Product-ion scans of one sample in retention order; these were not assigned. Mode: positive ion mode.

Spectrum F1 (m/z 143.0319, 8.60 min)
# >60%
115.0540
# 25-60%
89.0376,143.0319
# 5-25%
51.0247,55.9335,56.9338,60.9843,60.9909,72.9393,77.0409,90.0442,117.0558
# <5%
55.0573,56.9444,73.9382,128.0541,140.0509

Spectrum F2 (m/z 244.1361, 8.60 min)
# >60%
84.0461,85.0485,86.0946
# 25-60%
87.1009,198.1383
# 5-25%
56.0520,132.1052,142.0714,143.0665,153.0462,155.0693,185.1039,198.0467,226.1245
# <5%
98.9774,133.1063

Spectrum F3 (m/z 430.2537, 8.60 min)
# >60%
159.0976,170.0975
# 25-60%
158.1007,171.0999,187.1241,188.1257
# 5-25%
86.0984,129.0646,143.0701,144.0734,171.0882,343.0500,386.1554
# <5%
156.0735,169.0845

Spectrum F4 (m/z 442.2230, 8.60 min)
# >60%
358.1880
# 25-60%
158.0981,406.2050
# 5-25%
55.0573,86.1017,164.1037,165.1111,170.0980,187.1148,230.1485,388.1950,388.2068,424.2194
# <5%
170.0870,171.0961

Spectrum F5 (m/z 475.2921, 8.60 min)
# >60%
158.0979,170.0956,187.1215
# 5-25%
143.0776,144.0792,168.0739,475.2906
# <5%
155.0680,155.0799,188.1277

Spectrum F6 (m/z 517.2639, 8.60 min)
# >60%
170.0945,187.1201
# 25-60%
158.0959
# 5-25%
331.1437
# <5%
144.0819

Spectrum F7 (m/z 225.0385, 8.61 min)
# >60%
209.0298
# 25-60%
164.9666,193.0009
# 5-25%
71.9515,117.0010,192.9908
# <5%
70.9637,73.0474,77.0237,120.9912,139.0375,190.9988,211.0042

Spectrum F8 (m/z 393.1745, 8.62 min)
# >60%
170.0971,187.1214
# 25-60%
158.0935
# 5-25%
140.9209,151.0279,154.0668,155.0678,159.0991,164.9529,168.0815,257.0808
# <5%
121.0277,149.0222

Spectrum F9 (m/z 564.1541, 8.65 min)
# >60%
564.1575
# 25-60%
158.0989,170.0905,344.0394,390.0369,390.0588
# 5-25%
116.0314,167.0466,185.1118,196.0787,233.0061,279.0147,362.0489
# <5%
187.1276,362.0349

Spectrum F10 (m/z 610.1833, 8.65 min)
# >60%
267.0011,355.0683
# 25-60%
281.0504,400.9857
# 5-25%
187.1333,221.0934,265.0328,326.9675,371.1023,415.0268,489.0652
# <5%
73.0437,188.1231,221.0771

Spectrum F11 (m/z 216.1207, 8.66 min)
# >60%
216.1201
# 25-60%
142.1179
# 5-25%
56.9695,84.9623,86.0646,126.0885,142.0860,183.0983,198.1203
# <5%
84.0867

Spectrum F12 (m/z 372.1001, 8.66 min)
# >60%
251.9685,267.9999
# 25-60%
73.0484,171.0991,187.1221,250.9611,267.0015,282.0570,356.0682
# 5-25%
147.0661,149.0495,158.0975,170.1036,191.0065,191.9986,208.0277,222.9333,223.9448,248.9926,249.9845,250.9795,266.0290,266.9845,268.9817,269.9750,285.0091,286.1354
# <5%
179.9628

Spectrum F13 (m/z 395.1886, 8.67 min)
# >60%
171.1014,187.1246
# 25-60%
158.0981,170.0907,170.1016
# 5-25%
128.0615,129.0688,168.0787,275.0881,289.1362

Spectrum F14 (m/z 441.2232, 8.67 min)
# >60%
357.1764
# 25-60%
387.1905,405.1972
# 5-25%
96.0437,143.0718,158.0925,164.1049,170.1022,187.1176,196.1306,212.1148,212.1263,214.1309,230.1338,233.1030,279.1691,310.1057,377.2101,405.2179,423.2053,423.2210
# <5%
120.0856,178.1255,246.1138

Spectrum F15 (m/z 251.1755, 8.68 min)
# >60%
251.1795
# 25-60%
149.1054,151.1274
# 5-25%
56.9701,74.9485,109.0755,110.0942,151.1121
# <5%
82.0685,84.9601,136.1044,208.1159

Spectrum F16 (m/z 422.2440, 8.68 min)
# >60%
170.0946
# 25-60%
158.0952,187.1210
# 5-25%
143.0760,144.0764,168.0792
# <5%
103.0582,130.0663,149.0271,155.0793,279.1313

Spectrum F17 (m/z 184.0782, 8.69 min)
# >60%
70.0666
# 25-60%
169.0728
# 5-25%
67.9394,72.9388,116.0511,184.0816
# <5%
55.9637

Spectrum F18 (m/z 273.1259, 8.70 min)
# >60%
160.0426
# 25-60%
86.0952
# 5-25%
56.0492,80.0488,114.0399
# <5%
81.0729,84.9630,131.0015

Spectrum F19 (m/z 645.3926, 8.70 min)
# >60%
170.0957,187.1229
# 25-60%
158.0955
# 5-25%
144.0807,645.3930
# <5%
143.0722,168.0830,459.2458,459.2697

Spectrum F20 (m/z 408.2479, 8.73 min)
# >60%
86.0986,199.1815
# 25-60%
227.1724
# 5-25%
136.0747,144.1001,165.0561,170.0914,182.0866,192.1052,227.1891,295.1629,390.2016
# <5%
69.0762,147.0472,178.1227,199.9850

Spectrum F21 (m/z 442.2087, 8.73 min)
# >60%
158.0935,185.1083,268.0941
# 25-60%
168.0808,170.0961,187.1227,196.0778,327.1558,358.1747
# 5-25%
70.0677,116.0702,130.0638,144.0822,156.0790,159.0898,194.0928,195.0810,196.0602,198.0851,299.1492,310.1048,310.1271,327.1340,406.2079,424.2288
# <5%
98.0320

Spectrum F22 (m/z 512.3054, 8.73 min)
# >60%
213.1243
# 25-60%
213.1610,300.1510
# 5-25%
70.0668,157.0920,167.0811,170.0969,185.0912,211.1040,300.2107,364.1100,364.1299,438.1303,494.3103,512.3071
# <5%
72.0847,139.0882,185.1549,185.1718,201.0242,261.0286

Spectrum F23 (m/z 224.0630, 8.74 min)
# >60%
192.0023,208.0345
# 5-25%
73.0466,105.0724,190.0259,190.9920,207.0332
# <5%
55.9395,72.9322,75.0279,83.9327,97.9721,104.9811,115.0583,119.9951,137.9630,163.9657,210.0167

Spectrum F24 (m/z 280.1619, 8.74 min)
# >60%
149.0220,150.0257
# 5-25%
121.0306,122.0356,132.1031,201.0486
# <5%
65.0407,93.0310,202.0380

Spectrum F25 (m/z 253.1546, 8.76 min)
# >60%
128.1057
# 25-60%
70.0679,253.1554
# 5-25%
55.0559,56.0523,71.0764,77.0461,83.0501,108.0800,110.0958,139.0828,148.9106
# <5%
93.0723,94.0728,95.0868

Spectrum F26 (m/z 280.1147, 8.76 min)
# >60%
149.0234,150.0278
# 5-25%
65.0438,66.0378,121.0316,202.0500
# <5%
91.0523,122.0318,152.0390,192.0995,201.0503

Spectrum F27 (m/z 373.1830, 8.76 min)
# >60%
373.1833
# 25-60%
252.9638,268.9958
# 5-25%
73.0475,75.0427,154.0713,158.1048,170.0978,268.0037,283.0389,357.0692
# <5%
73.0541,121.0611,143.0727,144.0729,144.0838,156.0739,171.1029,182.0610,185.0879,224.9302,250.9818,267.0060,267.0190,325.0030,328.1693,355.1642,355.1961

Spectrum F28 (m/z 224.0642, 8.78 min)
# >60%
191.9984,208.0312
# 5-25%
67.9355,75.0288,78.0477,96.9419,105.0672,115.9973,118.9263,119.9976,134.0208,136.9251,150.0316,161.9579,163.9757,165.9865,176.9808,189.0515,190.0118,190.9969
# <5%
56.9473,76.0306,98.9734,133.9236,138.9719,189.9812,207.0323

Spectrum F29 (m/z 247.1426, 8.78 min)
# >60%
247.1436
# 25-60%
131.0621,132.0692,133.0764
# 5-25%
57.0773,77.0423,91.0567,92.0544,135.0537,146.0932,159.0989,176.1104,190.0729
# <5%
98.9734

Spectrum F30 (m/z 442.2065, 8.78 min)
# >60%
327.1430
# 25-60%
156.0807,168.0811,185.1069,196.0733,442.2079
# 5-25%
144.0861,158.0930,159.0909,167.0681,196.0543,213.0864,240.0936,268.0779,268.0964,282.1317,310.1222,424.1723
# <5%
70.0655,142.0575,213.1026

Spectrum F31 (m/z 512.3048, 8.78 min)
# >60%
213.1219
# 25-60%
300.1557
# 5-25%
70.0671,116.0657,157.0970,158.0956,170.0938,185.0932,185.1576,213.1463,290.0769,300.1711,512.3090
# <5%
72.0803

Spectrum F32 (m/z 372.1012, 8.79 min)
# >60%
251.9663,267.9966,356.0620
# 25-60%
73.0463,74.0501,170.0984,266.0221,266.9996
# 5-25%
84.0439,86.1011,130.0623,133.0194,134.0108,158.0946,168.0778,201.8595,222.9477,223.9376,248.9851,249.9851,250.9545,250.9704,266.9870,269.9851,285.0000,354.1465,355.1050,356.0892

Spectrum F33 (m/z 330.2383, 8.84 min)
# >60%
72.0825,171.1481
# 25-60%
199.1410
# 5-25%
55.0568,86.0957,98.9876,231.1650
# <5%
57.0589,132.0997

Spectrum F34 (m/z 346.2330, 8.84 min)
# >60%
187.1437
# 5-25%
74.0611,86.0995,101.0699,142.1291,198.0226,215.1415
# <5%
56.0531,69.0707,84.0442,98.9859,99.0449,124.1141,142.1124,152.0146,169.1346,172.0965,187.1169,226.0194

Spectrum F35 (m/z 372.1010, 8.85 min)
# >60%
266.9954,267.9933,356.0701
# 25-60%
73.0488,223.9359,251.9640,282.0450
# 5-25%
74.0458,130.0678,144.0740,147.0610,150.0444,156.0786,162.0736,168.0833,170.0907,170.1031,178.9637,179.9979,192.0025,243.1107,248.9761,249.9825,249.9946,250.9619,250.9716,268.0129,282.0649

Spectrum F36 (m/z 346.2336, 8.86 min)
# >60%
187.1426
# 5-25%
74.0628,86.0978,101.0707,142.1205,143.1170,215.1380,245.1815
# <5%
69.0701,84.0466,98.9852,109.0857,124.1157,126.0871,126.1283,152.1067,187.0257,226.0101,282.0388

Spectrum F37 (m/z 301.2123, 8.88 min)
# >60%
142.1222
# 5-25%
55.0604,70.0652,71.0756,72.0830,86.0998,116.0727,124.1197,144.0422,255.1095,257.1202
# <5%
56.0532,82.0626,84.0792,84.9630,114.1321,227.1125,301.2088

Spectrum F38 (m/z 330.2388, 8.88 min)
# >60%
72.0823
# 25-60%
171.1498,199.1431
# 5-25%
55.0565,86.0962,170.0981,231.1591
# <5%
55.0637,57.0631,72.9323,88.0395,132.1023,183.0877

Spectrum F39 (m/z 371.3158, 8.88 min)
# >60%
266.9975
# 25-60%
73.0480,250.9675,355.0737
# 5-25%
101.0611,111.0480,129.0541,178.9653,207.0299,222.9370,248.9876,265.0200,281.0511
# <5%
133.0141,144.1057,149.0463,191.0034,191.0854,205.0124,252.9407,266.1458,267.0806,268.9758,285.0124

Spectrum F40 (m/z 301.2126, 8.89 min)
# >60%
142.1243
# 25-60%
124.1138,255.1152
# 5-25%
56.0569,70.0668,71.0758,72.0832,82.0644,86.0619,96.0834,107.0841,144.0836,168.1528,211.1501,227.1250,283.0993,283.1682,283.2252,285.0522
# <5%
86.0990,114.1337,142.0271,199.0800,283.2145

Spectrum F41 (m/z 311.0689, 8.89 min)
# >60%
267.0780
# 25-60%
123.9819,193.1355,195.0225
# 5-25%
68.0513,70.0673,125.9969,140.9896,169.0058,180.0102,181.0132,207.0260,207.0406,209.0028,267.0583
# <5%
73.0480,151.0565

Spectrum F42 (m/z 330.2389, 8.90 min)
# >60%
72.0832,171.1485
# 25-60%
199.1420
# 5-25%
55.0579,170.1007,231.1668,251.1071,268.0822,312.1308
# <5%
57.0597,86.0960,266.1459

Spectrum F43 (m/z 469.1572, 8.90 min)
# >60%
249.0689,370.0884,469.1528
# 25-60%
189.1035,219.0827,370.0714,370.1084
# 5-25%
72.0832,153.9959,172.0752,176.0522,251.0776,253.0576,267.0826,307.0566,307.0714
# <5%
120.0090,351.1157

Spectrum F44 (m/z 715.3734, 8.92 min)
# >60%
295.0956
# 25-60%
505.2401
# 5-25%
249.0932,369.1474,505.1282,505.2181,505.2561

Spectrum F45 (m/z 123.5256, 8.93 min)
# >60%
55.9358,81.9374
# 25-60%
51.0257,56.9675,62.9798,77.0385,78.0463,103.0579
# 5-25%
50.0168,64.9761,72.9400,80.0459,89.0408,95.0488,102.0441
# <5%
56.9360,91.0542

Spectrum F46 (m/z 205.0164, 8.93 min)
# >60%
159.0130
# 5-25%
55.9384,56.9696,81.0743,87.0413,95.0813,107.0867,109.0975,149.0230
# <5%
55.0569,57.0724,65.0432,67.0578,87.0476,93.0687,132.9961,145.0782

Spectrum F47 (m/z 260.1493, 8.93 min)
# >60%
91.0547,174.0770
# 25-60%
70.9405,192.0841
# 5-25%
55.0579,82.0627,84.0827,136.0645,149.0727,172.0761,172.9956,192.0954,207.0382,214.0845,249.0773
# <5%
56.9680

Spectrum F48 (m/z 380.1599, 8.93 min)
# >60%
380.1624
# 25-60%
276.1129,290.1297
# 5-25%
206.0879,233.1072,236.1037,247.0768,260.0805,261.0864,273.1038,275.1109,289.1112,291.1267,291.1438,304.1455
# <5%
159.0072,204.0859,217.0804,219.0982,231.0980,234.1151,247.1188,248.1139,263.0990,306.1631,318.1523,335.1637,337.1405

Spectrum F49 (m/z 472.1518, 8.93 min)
# >60%
283.0712,385.1172
# 25-60%
265.0634
# 5-25%
174.9775,195.0197,223.0112,263.0497,301.0871,413.0985,413.1216,431.1309,472.1480
# <5%
124.0708,127.9401,169.0059,192.9982,198.9754,208.9973,225.0006,263.0366,297.1388,385.0927

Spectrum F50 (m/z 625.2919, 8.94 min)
# >60%
249.0918,369.1423,415.1654
# 25-60%
159.0086,369.1601,397.1412,415.1334
# 5-25%
177.0235,187.0083,204.8903,249.0261,267.1011,267.1253

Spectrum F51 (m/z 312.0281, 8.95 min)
# >60%
174.9877,192.9974
# 25-60%
55.9362,91.0553,115.9545,145.9705,211.1357
# 5-25%
72.9372,100.9310,114.9478,150.9854,159.0061,160.0149,163.9737,175.0667,175.9926,178.9816,253.1136,264.0112

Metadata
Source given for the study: vinegar
MS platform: Agilent 5977B,  TripleTOF5600
Sample: material: commercial vinegar
Title: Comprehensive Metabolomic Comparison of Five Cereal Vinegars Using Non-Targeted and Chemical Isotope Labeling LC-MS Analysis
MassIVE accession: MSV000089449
